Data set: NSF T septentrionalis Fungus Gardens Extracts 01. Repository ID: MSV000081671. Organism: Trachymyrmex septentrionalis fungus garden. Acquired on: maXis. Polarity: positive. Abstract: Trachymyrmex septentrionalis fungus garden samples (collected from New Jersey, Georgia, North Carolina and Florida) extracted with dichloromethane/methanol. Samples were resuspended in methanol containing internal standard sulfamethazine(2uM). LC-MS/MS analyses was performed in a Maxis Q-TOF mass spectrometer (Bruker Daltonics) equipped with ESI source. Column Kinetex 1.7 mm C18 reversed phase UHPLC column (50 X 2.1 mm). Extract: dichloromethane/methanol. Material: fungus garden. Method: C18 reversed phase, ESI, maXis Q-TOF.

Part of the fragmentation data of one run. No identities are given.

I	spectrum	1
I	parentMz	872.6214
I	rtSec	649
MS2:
(872.619,1000)
(870.593,66)
(812.601,54)
(595.250,44)
(362.151,40)
(380.169,36)
(813.597,30)
(381.177,24)
(270.151,20)
(363.164,20)

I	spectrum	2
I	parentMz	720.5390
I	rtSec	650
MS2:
(720.537,1000)
(608.412,504)
(609.417,198)
(496.297,97)
(497.297,97)
(548.400,93)
(390.262,90)
(610.442,78)
(324.146,75)
(436.270,58)

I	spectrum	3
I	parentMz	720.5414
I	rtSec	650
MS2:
(720.537,1000)
(608.413,547)
(609.420,162)
(496.290,138)
(324.149,104)
(548.403,81)
(436.271,76)
(454.300,62)
(549.400,60)
(260.128,60)

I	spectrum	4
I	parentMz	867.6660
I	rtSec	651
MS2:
(362.158,1000)
(380.170,683)
(290.173,184)
(436.232,157)
(381.178,147)
(334.166,143)
(363.164,124)
(344.151,119)
(360.146,118)
(323.115,112)

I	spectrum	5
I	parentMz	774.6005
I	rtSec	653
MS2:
(267.087,1000)
(511.352,979)
(774.593,868)
(512.360,643)
(285.093,508)
(513.362,421)
(265.075,236)
(293.187,207)
(760.566,152)
(203.139,137)

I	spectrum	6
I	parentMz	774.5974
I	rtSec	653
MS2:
(511.360,1000)
(774.601,914)
(267.083,305)
(555.451,265)
(512.365,208)
(513.362,202)
(510.347,200)
(555.412,196)
(248.209,181)
(553.395,178)

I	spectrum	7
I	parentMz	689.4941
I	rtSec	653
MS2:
(689.494,1000)
(577.365,202)
(251.126,136)
(578.380,106)
(240.050,52)
(313.129,49)
(182.049,47)
(299.191,47)
(542.938,44)
(401.986,43)

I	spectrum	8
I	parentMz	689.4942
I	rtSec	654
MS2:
(689.495,1000)
(577.368,259)
(578.374,125)
(465.254,38)
(241.063,35)
(276.124,34)
(248.253,32)
(686.666,28)
(239.050,26)
(221.044,24)

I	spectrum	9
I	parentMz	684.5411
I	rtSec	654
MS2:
(239.056,1000)
(221.045,719)
(295.113,178)
(222.057,127)
(253.105,107)
(241.068,89)
(189.165,79)
(211.061,76)
(682.550,67)
(223.135,65)

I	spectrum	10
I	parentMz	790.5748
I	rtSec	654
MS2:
(790.579,1000)
(788.588,337)
(219.176,294)
(787.594,230)
(786.588,224)
(220.181,151)
(376.174,112)
(323.223,85)
(333.198,72)
(396.357,69)

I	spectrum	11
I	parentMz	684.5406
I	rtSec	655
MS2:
(239.055,1000)
(221.045,336)
(211.057,153)
(295.114,132)
(240.054,115)
(257.068,84)
(313.132,77)
(244.204,65)
(222.051,64)
(223.061,61)

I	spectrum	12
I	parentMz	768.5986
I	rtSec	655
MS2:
(424.268,1000)
(480.332,487)
(350.196,415)
(322.129,355)
(278.137,343)
(425.268,317)
(232.133,286)
(334.198,273)
(294.136,230)
(250.143,221)

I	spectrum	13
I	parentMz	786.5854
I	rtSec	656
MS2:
(786.579,1000)
(784.567,187)
(675.461,55)
(279.087,51)
(281.106,40)
(221.041,36)
(247.153,31)
(360.264,29)
(178.163,29)
(674.453,28)

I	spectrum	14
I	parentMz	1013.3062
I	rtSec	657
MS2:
(355.070,1000)
(299.063,386)
(237.081,364)
(371.103,337)
(429.088,309)
(223.060,269)
(238.078,227)
(356.073,221)
(357.071,215)
(372.104,202)

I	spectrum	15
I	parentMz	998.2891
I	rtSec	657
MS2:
(355.067,1000)
(371.101,422)
(429.088,386)
(356.069,364)
(299.065,255)
(359.029,237)
(281.052,204)
(415.042,184)
(300.065,146)
(341.021,129)

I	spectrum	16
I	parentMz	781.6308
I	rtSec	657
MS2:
(336.144,1000)
(290.138,487)
(318.135,399)
(292.155,315)
(316.120,314)
(337.151,280)
(244.134,233)
(274.144,186)
(246.148,161)
(779.641,126)

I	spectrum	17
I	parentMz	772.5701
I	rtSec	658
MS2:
(772.571,1000)
(335.220,372)
(336.221,218)
(391.279,167)
(254.142,152)
(575.416,136)
(756.651,110)
(264.273,106)
(660.450,105)
(519.368,93)

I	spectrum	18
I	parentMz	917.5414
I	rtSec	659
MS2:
(917.537,1000)
(620.258,809)
(534.222,757)
(621.270,651)
(900.542,485)
(899.539,443)
(607.253,420)
(535.228,356)
(563.263,330)
(622.236,269)

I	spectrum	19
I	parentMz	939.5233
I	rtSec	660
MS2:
(939.519,1000)
(642.240,502)
(921.510,262)
(671.254,196)
(237.087,192)
(643.253,171)
(837.562,171)
(594.234,147)
(551.206,135)
(869.583,134)

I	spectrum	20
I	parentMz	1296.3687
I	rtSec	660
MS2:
(355.070,1000)
(371.099,763)
(429.089,498)
(445.118,433)
(430.085,320)
(359.030,217)
(356.072,201)
(299.059,197)
(357.064,191)
(446.117,179)

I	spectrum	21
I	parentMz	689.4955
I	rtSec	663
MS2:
(689.497,1000)
(577.373,250)
(241.071,105)
(579.383,60)
(465.248,53)
(578.371,50)
(195.067,49)
(221.045,20)
(243.076,18)
(551.393,15)

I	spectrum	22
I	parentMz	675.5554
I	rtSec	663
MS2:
(675.549,1000)
(662.445,265)
(661.434,263)
(564.383,256)
(605.378,231)
(673.527,214)
(606.383,182)
(523.329,167)
(563.432,167)
(215.161,161)

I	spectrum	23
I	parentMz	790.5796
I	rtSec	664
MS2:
(790.581,1000)
(786.604,105)
(787.590,103)
(788.596,103)
(279.084,64)
(786.537,60)
(221.110,55)
(445.268,54)
(678.445,53)
(312.200,48)

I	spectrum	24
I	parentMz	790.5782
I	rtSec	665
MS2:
(790.578,1000)
(786.571,85)
(787.579,65)
(788.589,63)
(733.567,56)
(359.021,44)
(720.611,42)
(201.123,38)
(254.138,37)
(279.094,37)

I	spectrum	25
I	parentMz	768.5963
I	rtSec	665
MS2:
(424.268,1000)
(480.329,789)
(359.030,336)
(425.267,309)
(312.143,276)
(498.354,273)
(210.075,228)
(452.335,225)
(307.115,217)
(195.149,205)

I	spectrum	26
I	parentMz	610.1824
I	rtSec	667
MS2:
(355.070,1000)
(299.062,560)
(285.009,406)
(239.094,398)
(356.069,329)
(286.008,250)
(418.996,245)
(266.999,233)
(281.052,199)
(304.025,147)

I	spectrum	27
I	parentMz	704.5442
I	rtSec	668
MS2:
(322.167,1000)
(286.145,874)
(350.162,785)
(434.291,722)
(304.152,457)
(435.288,391)
(462.291,323)
(592.415,261)
(287.149,241)
(704.552,216)

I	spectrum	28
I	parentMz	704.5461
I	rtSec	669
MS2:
(322.166,1000)
(350.159,981)
(304.153,948)
(462.282,594)
(704.543,592)
(434.286,564)
(286.144,449)
(546.418,383)
(190.124,381)
(592.417,323)

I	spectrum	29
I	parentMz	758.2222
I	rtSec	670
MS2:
(299.062,1000)
(359.028,602)
(415.036,414)
(355.068,322)
(239.095,266)
(341.020,249)
(281.051,224)
(225.044,209)
(300.064,200)
(416.039,199)

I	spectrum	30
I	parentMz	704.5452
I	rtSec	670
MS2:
(322.166,1000)
(462.284,776)
(350.161,688)
(286.147,601)
(434.292,552)
(245.115,411)
(304.159,395)
(591.383,310)
(416.279,287)
(435.300,259)

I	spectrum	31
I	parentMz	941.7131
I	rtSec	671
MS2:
(941.716,1000)
(661.226,594)
(939.523,318)
(662.229,145)
(799.635,102)
(649.276,97)
(645.239,95)
(355.064,93)
(697.261,92)
(586.239,92)

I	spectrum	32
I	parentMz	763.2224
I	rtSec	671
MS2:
(299.058,1000)
(300.061,761)
(301.061,688)
(355.068,547)
(359.027,487)
(360.031,460)
(361.027,454)
(356.069,446)
(416.039,407)
(282.056,392)

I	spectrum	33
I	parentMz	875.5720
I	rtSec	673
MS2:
(597.274,1000)
(873.641,671)
(553.281,650)
(565.250,506)
(596.265,218)
(599.264,213)
(598.275,200)
(831.604,197)
(814.586,179)
(857.553,171)

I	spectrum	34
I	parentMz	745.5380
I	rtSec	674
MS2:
(433.305,1000)
(745.537,656)
(657.451,407)
(434.311,322)
(658.456,277)
(524.318,131)
(378.324,122)
(742.518,116)
(451.318,106)
(335.222,96)

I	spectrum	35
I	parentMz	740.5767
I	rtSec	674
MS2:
(377.319,1000)
(378.324,358)
(433.304,312)
(393.318,221)
(737.532,209)
(737.616,206)
(253.201,203)
(209.074,201)
(243.204,189)
(239.190,164)

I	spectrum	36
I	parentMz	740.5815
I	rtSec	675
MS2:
(377.317,1000)
(393.323,162)
(323.242,151)
(259.239,146)
(411.358,131)
(656.502,117)
(361.239,105)
(223.158,100)
(197.133,85)
(292.218,84)

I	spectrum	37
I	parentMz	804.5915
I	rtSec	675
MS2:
(804.598,1000)
(205.195,141)
(364.294,128)
(802.684,122)
(317.214,114)
(717.615,109)
(201.165,98)
(765.680,97)
(745.577,94)
(727.458,89)

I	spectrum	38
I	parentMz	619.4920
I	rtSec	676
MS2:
(619.488,1000)
(617.478,547)
(184.894,164)
(505.361,162)
(450.311,150)
(217.098,132)
(518.435,132)
(272.204,107)
(246.967,106)
(601.472,106)

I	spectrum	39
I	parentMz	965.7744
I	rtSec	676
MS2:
(408.166,1000)
(390.149,893)
(344.147,437)
(962.702,361)
(265.117,300)
(961.683,282)
(963.710,256)
(908.755,244)
(889.663,242)
(465.229,216)

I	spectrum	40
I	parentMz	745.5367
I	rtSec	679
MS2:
(685.436,1000)
(686.441,718)
(745.543,515)
(433.310,482)
(687.447,378)
(551.323,317)
(617.423,305)
(618.426,213)
(743.558,170)
(207.098,117)

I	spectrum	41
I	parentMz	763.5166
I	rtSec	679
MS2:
(664.313,1000)
(551.324,375)
(607.385,363)
(495.267,352)
(608.404,346)
(665.340,275)
(552.330,228)
(719.362,220)
(475.138,188)
(667.315,188)

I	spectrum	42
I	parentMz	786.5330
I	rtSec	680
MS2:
(607.389,1000)
(551.327,716)
(608.392,384)
(495.265,340)
(663.453,293)
(552.328,253)
(664.461,229)
(496.274,199)
(609.393,65)
(553.328,45)

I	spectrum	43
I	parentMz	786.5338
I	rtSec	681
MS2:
(607.394,1000)
(551.327,841)
(552.329,474)
(663.454,367)
(495.265,330)
(608.393,269)
(553.338,160)
(496.265,130)
(664.466,83)
(497.264,67)

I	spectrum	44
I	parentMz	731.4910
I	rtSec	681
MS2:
(687.444,1000)
(686.438,915)
(647.433,353)
(688.447,278)
(691.915,174)
(720.379,142)
(721.388,142)
(607.392,94)
(648.422,80)
(608.386,78)

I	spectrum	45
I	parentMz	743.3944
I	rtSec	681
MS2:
(685.437,1000)
(686.438,473)
(607.393,134)
(687.440,107)
(551.327,103)
(495.260,59)
(552.339,43)
(439.211,40)
(310.303,31)
(703.445,28)

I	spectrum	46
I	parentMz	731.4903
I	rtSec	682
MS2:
(686.442,1000)
(687.445,778)
(688.444,304)
(607.392,157)
(609.421,126)
(663.447,121)
(647.420,116)
(551.335,103)
(729.528,92)
(662.449,81)

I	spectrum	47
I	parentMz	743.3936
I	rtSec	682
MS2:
(685.437,1000)
(686.441,425)
(687.439,137)
(551.324,93)
(607.386,74)
(741.508,61)
(495.255,41)
(552.330,34)
(703.464,30)
(663.452,26)

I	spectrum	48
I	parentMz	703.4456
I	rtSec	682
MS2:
(685.438,1000)
(686.442,426)
(701.406,118)
(551.328,68)
(687.456,60)
(607.386,57)
(350.163,56)
(425.384,51)
(225.068,50)
(305.147,47)

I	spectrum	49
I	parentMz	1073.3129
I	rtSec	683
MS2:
(355.072,1000)
(371.100,380)
(356.071,325)
(299.061,306)
(430.091,304)
(429.088,281)
(359.032,249)
(357.070,189)
(372.100,188)
(297.083,164)

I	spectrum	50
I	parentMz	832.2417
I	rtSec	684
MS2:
(355.070,1000)
(299.062,657)
(239.096,331)
(356.073,314)
(415.036,247)
(357.071,227)
(281.052,219)
(359.031,173)
(429.085,170)
(225.041,149)

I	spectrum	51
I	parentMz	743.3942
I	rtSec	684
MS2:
(741.511,1000)
(685.438,909)
(686.439,617)
(607.393,130)
(616.502,117)
(551.335,113)
(741.627,111)
(682.052,105)
(197.136,90)
(559.516,88)

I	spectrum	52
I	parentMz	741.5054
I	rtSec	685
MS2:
(741.513,1000)
(685.438,460)
(686.441,384)
(413.056,132)
(686.504,112)
(721.036,106)
(259.245,104)
(205.119,98)
(577.436,92)
(331.262,91)

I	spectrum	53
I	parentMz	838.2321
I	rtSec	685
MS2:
(356.072,1000)
(357.069,976)
(355.072,608)
(299.060,495)
(239.093,344)
(358.069,342)
(359.031,311)
(301.057,299)
(417.039,282)
(281.047,202)

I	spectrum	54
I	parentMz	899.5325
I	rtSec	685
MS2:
(899.536,1000)
(607.256,593)
(838.212,562)
(840.191,545)
(837.184,479)
(591.267,455)
(621.264,435)
(581.271,407)
(608.259,366)
(853.566,366)

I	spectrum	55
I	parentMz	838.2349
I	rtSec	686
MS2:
(357.068,1000)
(355.069,930)
(356.069,684)
(299.064,487)
(301.059,477)
(239.094,434)
(358.067,404)
(361.028,364)
(359.028,302)
(240.093,295)

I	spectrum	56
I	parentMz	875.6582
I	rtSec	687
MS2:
(875.659,1000)
(873.648,339)
(553.285,108)
(299.061,88)
(295.089,66)
(598.270,64)
(217.100,58)
(596.260,55)
(313.091,51)
(371.151,47)

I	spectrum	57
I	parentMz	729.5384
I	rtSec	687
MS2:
(433.306,1000)
(729.540,816)
(434.313,396)
(685.423,387)
(727.971,174)
(727.484,164)
(319.219,157)
(253.212,135)
(686.446,128)
(698.435,128)

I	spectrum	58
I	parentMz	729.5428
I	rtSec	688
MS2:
(433.305,1000)
(729.534,469)
(434.310,447)
(685.431,232)
(727.494,112)
(319.229,83)
(711.526,81)
(674.557,65)
(536.961,63)
(711.021,59)

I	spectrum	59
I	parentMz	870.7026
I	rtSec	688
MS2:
(313.087,1000)
(369.153,859)
(295.083,756)
(267.088,728)
(370.147,531)
(314.090,525)
(323.159,456)
(593.263,422)
(293.066,325)
(313.163,319)

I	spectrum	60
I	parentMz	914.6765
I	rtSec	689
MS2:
(914.676,1000)
(557.211,573)
(635.294,425)
(633.236,299)
(558.220,274)
(912.657,240)
(311.111,210)
(783.646,169)
(638.272,158)
(358.234,140)

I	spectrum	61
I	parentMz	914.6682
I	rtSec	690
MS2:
(914.667,1000)
(557.215,366)
(635.286,312)
(912.652,264)
(633.221,224)
(558.215,158)
(636.289,133)
(637.272,120)
(575.264,116)
(307.113,93)

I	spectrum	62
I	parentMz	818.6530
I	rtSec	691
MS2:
(818.649,1000)
(706.531,224)
(662.531,186)
(474.994,94)
(707.535,92)
(730.508,88)
(548.407,86)
(663.530,77)
(489.357,70)
(502.243,66)

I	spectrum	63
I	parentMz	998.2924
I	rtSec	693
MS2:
(355.071,1000)
(299.066,456)
(359.028,397)
(356.071,328)
(373.093,307)
(429.086,307)
(371.101,264)
(285.012,257)
(357.064,238)
(372.097,180)

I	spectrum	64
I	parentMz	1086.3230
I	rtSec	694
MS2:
(355.069,1000)
(237.078,554)
(359.022,443)
(357.064,418)
(429.085,410)
(371.104,367)
(238.078,326)
(446.120,264)
(341.016,231)
(356.076,188)

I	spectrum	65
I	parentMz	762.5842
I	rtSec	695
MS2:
(762.588,1000)
(706.634,720)
(707.642,280)
(606.465,193)
(650.452,188)
(607.484,142)
(760.605,135)
(708.059,114)
(563.380,109)
(707.586,108)

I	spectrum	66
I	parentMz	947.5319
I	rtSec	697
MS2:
(609.207,1000)
(610.203,517)
(887.501,364)
(625.245,311)
(944.739,286)
(565.222,280)
(889.725,267)
(363.270,254)
(593.210,229)
(781.594,229)

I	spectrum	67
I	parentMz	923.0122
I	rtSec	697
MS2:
(799.550,1000)
(919.648,485)
(923.013,454)
(647.253,390)
(920.643,378)
(920.562,353)
(919.551,326)
(821.533,297)
(800.556,177)
(822.535,149)

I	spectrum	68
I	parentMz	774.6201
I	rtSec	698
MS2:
(706.630,1000)
(707.630,851)
(718.603,182)
(771.566,157)
(719.600,127)
(208.907,107)
(222.998,102)
(470.361,98)
(440.955,97)
(707.997,93)

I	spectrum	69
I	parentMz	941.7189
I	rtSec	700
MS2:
(941.715,1000)
(699.288,173)
(662.267,126)
(585.200,120)
(812.636,96)
(357.245,93)
(881.738,90)
(706.639,88)
(508.287,87)
(707.557,77)

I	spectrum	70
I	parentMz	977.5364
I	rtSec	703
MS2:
(909.549,1000)
(871.506,906)
(910.541,737)
(631.256,617)
(593.213,615)
(299.069,444)
(974.732,366)
(975.723,326)
(872.512,300)
(873.510,256)

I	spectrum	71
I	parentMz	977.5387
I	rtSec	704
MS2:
(871.515,1000)
(909.549,525)
(910.549,353)
(974.718,331)
(872.505,301)
(873.519,185)
(631.270,177)
(355.076,168)
(975.703,156)
(635.211,144)

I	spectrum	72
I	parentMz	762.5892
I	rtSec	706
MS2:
(762.591,1000)
(650.460,219)
(606.473,75)
(706.628,70)
(760.579,59)
(652.481,56)
(651.476,55)
(362.205,54)
(464.259,50)
(759.589,48)

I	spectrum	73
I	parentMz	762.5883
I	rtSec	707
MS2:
(762.590,1000)
(650.489,153)
(650.457,147)
(474.332,68)
(607.465,60)
(651.468,56)
(408.201,42)
(538.336,40)
(380.209,40)
(475.322,35)

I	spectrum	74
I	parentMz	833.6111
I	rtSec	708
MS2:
(833.612,1000)
(285.096,283)
(831.611,145)
(267.087,140)
(773.582,114)
(286.100,92)
(355.066,68)
(772.586,54)
(721.491,47)
(281.045,46)

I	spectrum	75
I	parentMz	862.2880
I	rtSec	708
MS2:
(237.079,1000)
(238.082,237)
(239.076,154)
(223.061,87)
(858.658,70)
(181.085,69)
(193.052,67)
(228.021,60)
(458.973,58)
(213.129,57)

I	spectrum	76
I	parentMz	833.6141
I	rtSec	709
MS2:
(833.611,1000)
(831.603,216)
(285.096,157)
(267.080,114)
(773.578,107)
(797.625,82)
(299.066,54)
(400.259,54)
(239.091,51)
(268.984,51)

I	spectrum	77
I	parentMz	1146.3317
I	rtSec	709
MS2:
(355.070,1000)
(359.028,561)
(371.103,555)
(445.118,430)
(429.092,422)
(299.061,329)
(372.101,305)
(225.048,288)
(300.060,264)
(356.073,229)

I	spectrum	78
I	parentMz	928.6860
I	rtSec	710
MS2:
(928.685,1000)
(683.285,237)
(926.665,168)
(925.544,107)
(868.659,106)
(684.286,98)
(926.549,83)
(363.161,81)
(926.781,69)
(908.532,61)

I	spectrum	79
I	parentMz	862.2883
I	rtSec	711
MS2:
(237.080,1000)
(240.074,120)
(223.061,118)
(859.631,109)
(438.990,87)
(860.664,86)
(376.143,84)
(239.073,83)
(468.354,82)
(411.263,77)

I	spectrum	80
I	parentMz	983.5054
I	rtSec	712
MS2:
(683.289,1000)
(684.291,346)
(682.279,292)
(925.551,277)
(926.553,271)
(299.063,246)
(908.541,206)
(909.546,149)
(894.528,139)
(923.779,130)

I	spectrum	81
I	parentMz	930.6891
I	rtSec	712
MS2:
(928.691,1000)
(684.287,209)
(930.693,177)
(683.283,99)
(909.542,81)
(928.557,79)
(685.292,75)
(926.566,75)
(686.300,46)
(869.669,45)

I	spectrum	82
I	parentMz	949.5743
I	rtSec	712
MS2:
(237.078,1000)
(238.079,225)
(311.097,147)
(355.069,136)
(707.311,91)
(621.282,79)
(299.062,65)
(385.120,58)
(566.299,57)
(949.567,54)

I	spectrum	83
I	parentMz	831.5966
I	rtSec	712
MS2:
(831.595,1000)
(285.098,148)
(249.078,107)
(221.081,100)
(247.061,83)
(282.056,69)
(286.106,64)
(719.473,64)
(545.356,54)
(829.632,53)

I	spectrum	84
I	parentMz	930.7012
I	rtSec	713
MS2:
(928.689,1000)
(930.689,247)
(684.282,231)
(927.670,112)
(685.294,91)
(683.295,91)
(323.114,65)
(926.666,60)
(926.583,47)
(816.584,44)

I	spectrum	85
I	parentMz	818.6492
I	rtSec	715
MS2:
(818.648,1000)
(706.523,220)
(707.526,105)
(708.529,52)
(662.534,50)
(464.265,33)
(594.409,33)
(446.249,23)
(660.522,23)
(436.265,22)

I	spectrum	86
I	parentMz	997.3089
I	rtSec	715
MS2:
(355.069,1000)
(359.029,713)
(356.068,675)
(429.086,576)
(299.059,479)
(371.100,466)
(430.092,384)
(357.068,360)
(372.106,255)
(415.041,242)

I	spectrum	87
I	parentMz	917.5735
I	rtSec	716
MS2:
(551.270,1000)
(639.278,753)
(552.265,337)
(830.562,330)
(503.267,280)
(640.268,257)
(831.561,203)
(635.285,185)
(914.710,172)
(504.254,162)

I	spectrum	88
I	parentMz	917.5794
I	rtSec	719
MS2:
(917.572,1000)
(551.266,937)
(639.281,581)
(552.271,475)
(640.267,239)
(607.272,160)
(503.256,159)
(553.281,157)
(622.238,129)
(831.568,118)

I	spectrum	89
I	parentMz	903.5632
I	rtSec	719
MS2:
(591.258,1000)
(901.544,927)
(903.568,630)
(606.288,370)
(884.526,338)
(883.542,334)
(592.269,319)
(885.540,317)
(661.301,229)
(625.272,203)

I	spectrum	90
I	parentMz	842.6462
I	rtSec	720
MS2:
(842.646,1000)
(840.633,256)
(840.993,70)
(728.504,66)
(730.511,66)
(369.235,63)
(717.593,55)
(784.215,55)
(839.691,54)
(839.632,51)

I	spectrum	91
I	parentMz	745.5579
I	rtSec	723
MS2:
(745.557,1000)
(633.428,169)
(743.583,31)
(629.508,31)
(634.445,30)
(521.324,27)
(576.982,25)
(522.313,24)
(174.957,23)
(743.555,23)

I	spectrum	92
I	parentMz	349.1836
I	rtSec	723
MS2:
(349.183,1000)
(232.151,64)
(347.168,62)
(217.104,57)
(184.890,52)
(258.044,50)
(347.194,48)

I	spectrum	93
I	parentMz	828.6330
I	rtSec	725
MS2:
(828.632,1000)
(391.281,263)
(575.423,204)
(226.950,78)
(350.203,76)
(223.165,73)
(483.327,71)
(340.195,68)
(405.227,68)
(210.192,64)

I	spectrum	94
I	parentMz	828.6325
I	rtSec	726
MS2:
(828.633,1000)
(531.466,191)
(306.891,175)
(742.432,165)
(410.761,163)
(184.069,157)
(299.852,157)
(826.479,156)
(299.068,146)
(365.171,140)

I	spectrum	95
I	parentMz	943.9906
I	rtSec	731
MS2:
(682.629,1000)
(943.993,923)
(683.650,343)
(646.610,337)
(664.619,245)
(608.561,187)
(372.718,185)
(507.588,172)
(819.056,150)
(665.614,142)

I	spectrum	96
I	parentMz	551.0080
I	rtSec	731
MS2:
(472.495,1000)
(471.980,978)
(395.863,905)
(480.453,876)
(488.467,854)
(463.491,803)
(402.961,795)
(231.110,774)
(510.653,759)
(511.485,643)

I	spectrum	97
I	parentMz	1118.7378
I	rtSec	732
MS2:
(696.646,1000)
(697.652,904)
(440.205,184)
(475.166,142)
(727.636,128)
(698.090,126)
(264.896,122)
(702.685,120)
(943.728,120)
(1020.977,115)

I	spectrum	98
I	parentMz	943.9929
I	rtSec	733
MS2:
(943.996,1000)
(682.633,136)
(682.675,136)
(893.739,136)
(211.237,119)
(237.006,116)
(588.939,101)
(823.089,95)
(902.169,93)
(699.069,92)

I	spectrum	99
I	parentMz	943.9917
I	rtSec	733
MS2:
(943.990,1000)
(535.027,104)
(282.284,100)
(684.668,99)
(701.669,93)
(554.808,88)
(721.561,85)
(607.273,77)
(537.478,75)
(625.714,74)

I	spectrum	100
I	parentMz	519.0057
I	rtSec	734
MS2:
(386.473,1000)
(480.491,780)
(451.491,707)
(395.481,665)
(498.472,601)
(504.806,601)
(377.466,569)
(292.972,519)
(371.887,491)
(364.738,436)
